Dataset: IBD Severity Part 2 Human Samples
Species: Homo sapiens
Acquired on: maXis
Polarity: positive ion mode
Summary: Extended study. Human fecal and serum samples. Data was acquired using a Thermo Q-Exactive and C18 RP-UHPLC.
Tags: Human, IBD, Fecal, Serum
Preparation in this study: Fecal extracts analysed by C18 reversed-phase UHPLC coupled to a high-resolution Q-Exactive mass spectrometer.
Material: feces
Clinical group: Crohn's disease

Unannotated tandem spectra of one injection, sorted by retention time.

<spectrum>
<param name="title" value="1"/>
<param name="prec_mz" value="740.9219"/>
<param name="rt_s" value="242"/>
<mz_array>89.0583 133.0831 286.1418 327.1996 331.1692 375.2022 393.2046 665.5416 732.4219 739.3146</mz_array>
<intensity_array>100 75 34 39 31 42 30 32 36 46</intensity_array>
</spectrum>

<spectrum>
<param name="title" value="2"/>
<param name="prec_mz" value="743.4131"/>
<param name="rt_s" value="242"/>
<mz_array>89.0599 133.0852 177.1111 303.1713 304.1745 327.1978 375.2063 740.3890 740.8967 743.4049</mz_array>
<intensity_array>13 18 13 4 3 4 4 12 12 100</intensity_array>
</spectrum>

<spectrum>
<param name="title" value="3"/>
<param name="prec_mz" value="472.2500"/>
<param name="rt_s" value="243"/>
<mz_array>124.0761 168.0641 180.1021 181.1059 224.1484 303.1684 304.1717 345.1816 347.1609 470.2650</mz_array>
<intensity_array>4 9 100 6 3 15 5 17 17 8</intensity_array>
</spectrum>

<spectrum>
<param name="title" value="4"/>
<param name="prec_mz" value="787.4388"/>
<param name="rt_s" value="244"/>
<mz_array>133.0849 177.1098 371.2405 776.4372 776.9583 784.4185 784.9308 785.4709 785.9379 787.4319</mz_array>
<intensity_array>9 6 4 5 6 9 15 4 7 100</intensity_array>
</spectrum>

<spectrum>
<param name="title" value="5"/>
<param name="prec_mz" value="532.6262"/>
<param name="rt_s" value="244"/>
<mz_array>89.0594 144.0770 239.1028 240.1016 400.2269 401.2332 481.2546 516.1117 530.6133 530.9447</mz_array>
<intensity_array>16 30 29 18 28 23 19 53 100 55</intensity_array>
</spectrum>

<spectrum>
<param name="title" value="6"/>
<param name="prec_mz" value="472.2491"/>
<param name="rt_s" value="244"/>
<mz_array>140.0712 168.0646 180.1012 181.1065 303.1718 304.1691 345.1813 347.1583 440.1728 470.2715</mz_array>
<intensity_array>5 9 100 20 25 9 15 14 5 5</intensity_array>
</spectrum>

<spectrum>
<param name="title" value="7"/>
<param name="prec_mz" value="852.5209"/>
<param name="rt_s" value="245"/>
<mz_array>226.9589 273.1223 526.1755 712.1967 852.5106</mz_array>
<intensity_array>1 1 1 1 100</intensity_array>
</spectrum>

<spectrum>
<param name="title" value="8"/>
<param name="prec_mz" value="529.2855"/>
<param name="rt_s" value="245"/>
<mz_array>130.0647 131.0674 239.1038 261.1211 273.1237 275.1384 276.1448 398.2077 400.2233 401.2265</mz_array>
<intensity_array>100 11 4 5 34 36 4 4 90 24</intensity_array>
</spectrum>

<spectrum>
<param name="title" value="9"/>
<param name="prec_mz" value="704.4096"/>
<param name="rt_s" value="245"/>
<mz_array>180.1015 181.1070 305.1857 306.1875 400.2224 401.2239 644.0187</mz_array>
<intensity_array>100 10 13 3 21 3 2</intensity_array>
</spectrum>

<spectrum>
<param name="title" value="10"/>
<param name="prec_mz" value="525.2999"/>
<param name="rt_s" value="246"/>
<mz_array>89.0595 130.0643 131.0687 133.0834 261.1298 273.1223 274.1257 398.2071 400.2227 401.2283</mz_array>
<intensity_array>10 67 11 12 6 44 7 11 100 12</intensity_array>
</spectrum>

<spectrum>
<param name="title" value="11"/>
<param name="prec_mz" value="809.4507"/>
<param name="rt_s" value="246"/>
<mz_array>133.0848 248.0997 416.2539 665.9531 798.4595 806.4358 806.9240 807.4473 809.4437</mz_array>
<intensity_array>15 7 5 5 5 12 8 7 100</intensity_array>
</spectrum>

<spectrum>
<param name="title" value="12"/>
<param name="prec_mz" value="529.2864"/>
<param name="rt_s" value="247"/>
<mz_array>130.0645 131.0680 166.0852 261.1232 273.1229 275.1375 276.1423 340.2032 400.2219 401.2277</mz_array>
<intensity_array>100 11 4 5 15 27 6 3 57 15</intensity_array>
</spectrum>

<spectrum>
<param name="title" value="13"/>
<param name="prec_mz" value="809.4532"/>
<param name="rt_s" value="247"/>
<mz_array>133.0856 155.0686 180.1022 205.1054 371.2305 742.3588 799.4567 806.4434 806.9336 809.4463</mz_array>
<intensity_array>27 9 10 10 15 10 10 17 17 100</intensity_array>
</spectrum>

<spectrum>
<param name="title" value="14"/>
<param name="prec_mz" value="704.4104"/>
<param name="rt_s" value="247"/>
<mz_array>180.1016 181.1037 303.1719 305.1847 306.1869 400.2240 401.2209 474.9618 567.1404 644.0015</mz_array>
<intensity_array>100 18 6 22 4 23 4 3 5 3</intensity_array>
</spectrum>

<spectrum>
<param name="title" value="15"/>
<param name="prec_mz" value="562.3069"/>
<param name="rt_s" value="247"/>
<mz_array>89.0603 133.0869 177.1144 263.1410 303.1688 393.2029 437.2094 559.9580 560.2990 560.6292</mz_array>
<intensity_array>52 61 46 67 41 52 70 62 100 55</intensity_array>
</spectrum>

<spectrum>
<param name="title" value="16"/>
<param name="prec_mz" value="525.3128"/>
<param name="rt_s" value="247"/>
<mz_array>89.0603 103.0540 130.0640 133.0844 177.1116 273.1246 275.1395 398.2119 400.2232 401.2285</mz_array>
<intensity_array>6 3 45 6 6 18 10 4 100 10</intensity_array>
</spectrum>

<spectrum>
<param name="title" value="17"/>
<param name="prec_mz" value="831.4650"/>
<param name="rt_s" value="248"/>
<mz_array>177.1147 194.0730 287.1487 639.3840 826.3458 827.4303 828.4463 828.9665 829.0339 831.4585</mz_array>
<intensity_array>6 6 7 8 6 6 12 10 7 100</intensity_array>
</spectrum>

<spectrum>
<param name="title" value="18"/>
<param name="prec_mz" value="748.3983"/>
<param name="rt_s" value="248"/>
<mz_array>180.1008 181.1034 182.1022 299.0024 305.1886 306.1900 313.1093 317.1737 444.2170 748.3932</mz_array>
<intensity_array>100 8 4 3 18 4 3 4 11 6</intensity_array>
</spectrum>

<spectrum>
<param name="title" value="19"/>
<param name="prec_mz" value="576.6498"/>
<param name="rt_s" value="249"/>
<mz_array>86.0957 89.0598 133.0856 180.0959 349.1843 437.2346 574.2873 574.6353 574.9719 576.6431</mz_array>
<intensity_array>6 8 19 6 6 6 8 18 28 100</intensity_array>
</spectrum>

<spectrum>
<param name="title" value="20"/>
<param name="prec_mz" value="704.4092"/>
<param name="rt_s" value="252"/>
<mz_array>180.1015 181.1062 305.1850 398.2080 400.2226 401.2279</mz_array>
<intensity_array>100 11 14 5 19 5</intensity_array>
</spectrum>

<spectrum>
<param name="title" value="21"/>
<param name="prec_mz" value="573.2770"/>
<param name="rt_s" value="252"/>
<mz_array>130.0636 131.0695 180.1067 317.1124 319.1326 398.2036 426.2042 427.2053 444.2116 445.2110</mz_array>
<intensity_array>70 12 8 17 26 8 54 12 100 27</intensity_array>
</spectrum>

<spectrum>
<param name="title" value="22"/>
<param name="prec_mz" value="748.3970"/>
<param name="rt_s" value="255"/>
<mz_array>129.0509 180.1018 181.1037 305.1830 306.1871 344.1798 444.2130 468.2531 469.2654 593.3344</mz_array>
<intensity_array>6 100 12 26 7 7 12 23 8 21</intensity_array>
</spectrum>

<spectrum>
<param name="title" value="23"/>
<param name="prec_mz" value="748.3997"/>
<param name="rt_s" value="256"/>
<mz_array>129.0506 180.1008 181.1058 305.1873 444.2130 445.2125 468.2487 469.2489 593.3333 594.3411</mz_array>
<intensity_array>14 100 21 15 18 8 26 9 36 21</intensity_array>
</spectrum>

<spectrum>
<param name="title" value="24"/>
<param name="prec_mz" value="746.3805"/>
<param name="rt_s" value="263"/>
<mz_array>180.1003 228.1582 275.1755 295.1510 392.1946 454.2001 468.2527 558.9742 744.3591 746.3775</mz_array>
<intensity_array>5 5 18 7 8 22 7 5 8 100</intensity_array>
</spectrum>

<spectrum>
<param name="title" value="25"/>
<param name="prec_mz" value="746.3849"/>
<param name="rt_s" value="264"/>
<mz_array>275.1752 276.1797 392.1995 454.2015 455.1949 711.2958 726.3528 728.3618 744.3633 746.3779</mz_array>
<intensity_array>7 7 6 21 8 9 6 9 13 100</intensity_array>
</spectrum>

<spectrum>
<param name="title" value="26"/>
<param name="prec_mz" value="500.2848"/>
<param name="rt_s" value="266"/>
<mz_array>107.0474 110.0716 166.0850 187.1099 206.0325 380.3307 381.3342 382.3431 388.1011 500.2819</mz_array>
<intensity_array>2 2 2 2 2 96 38 4 2 100</intensity_array>
</spectrum>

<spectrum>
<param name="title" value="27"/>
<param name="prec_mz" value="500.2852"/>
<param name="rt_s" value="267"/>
<mz_array>333.1808 380.3322 381.3339 382.3488 500.2804</mz_array>
<intensity_array>2 82 28 17 100</intensity_array>
</spectrum>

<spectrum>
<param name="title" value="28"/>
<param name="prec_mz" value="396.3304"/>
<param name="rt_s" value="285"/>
<mz_array>98.0967 131.0050 173.1311 270.9453 396.3253</mz_array>
<intensity_array>9 3 2 2 100</intensity_array>
</spectrum>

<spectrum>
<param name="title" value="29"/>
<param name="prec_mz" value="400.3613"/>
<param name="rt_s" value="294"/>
<mz_array>98.0950 107.0880 188.9168 255.2042 350.8846 398.3438 400.3569</mz_array>
<intensity_array>2 1 1 1 1 16 100</intensity_array>
</spectrum>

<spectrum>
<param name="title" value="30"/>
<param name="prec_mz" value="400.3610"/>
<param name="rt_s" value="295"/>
<mz_array>147.1163 398.3409 400.3571</mz_array>
<intensity_array>2 15 100</intensity_array>
</spectrum>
